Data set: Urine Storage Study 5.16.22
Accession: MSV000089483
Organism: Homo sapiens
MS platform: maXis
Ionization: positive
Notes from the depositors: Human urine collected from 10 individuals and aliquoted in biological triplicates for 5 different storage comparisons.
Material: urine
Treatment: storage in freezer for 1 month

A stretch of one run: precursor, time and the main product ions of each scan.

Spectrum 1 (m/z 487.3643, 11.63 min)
top [60-100%] | 487.3605
mid [5-25%] | 123.0395, 181.0842, 197.0779
low [0-5%] | 121.0611, 255.1144, 484.2630

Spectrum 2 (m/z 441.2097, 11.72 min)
top [60-100%] | 123.0397
high [25-60%] | 89.0580, 121.0632, 124.0503, 137.0577, 153.0468, 177.0839, 179.0662, 181.0840, 197.0767, 210.0827, 221.1132, 235.1265, 237.1091, 251.1214, 271.1494, 439.2355

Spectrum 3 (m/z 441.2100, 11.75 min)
top [60-100%] | 123.0400, 251.1220, 439.2337
high [25-60%] | 165.0520, 181.0826, 183.0626, 197.0776, 207.0991, 209.0769, 233.1865, 237.1021, 255.1236, 267.1198, 293.1353, 295.1435, 311.1450

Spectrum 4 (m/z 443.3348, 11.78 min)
top [60-100%] | 443.3364
mid [5-25%] | 123.0409, 183.0614, 233.1851, 315.1809
low [0-5%] | 181.0828, 237.1112, 253.1445

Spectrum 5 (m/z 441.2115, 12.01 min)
top [60-100%] | 121.0630, 123.0405, 137.0573, 183.0615, 195.0995, 197.0789, 209.0797, 223.0931, 237.1104, 251.1241
high [25-60%] | 80.9475, 133.0838, 165.0864, 181.0815, 193.0794, 253.1063, 255.1212, 265.1306, 277.1400

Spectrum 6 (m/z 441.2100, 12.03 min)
top [60-100%] | 123.0425, 237.1095, 439.2336
high [25-60%] | 165.0880, 177.0877, 181.0784, 183.0616, 193.0832, 195.1001, 207.0985, 209.0794, 222.1169, 223.0932, 237.1447, 251.1221, 253.1330, 255.1210, 295.1514, 353.1993, 441.2094
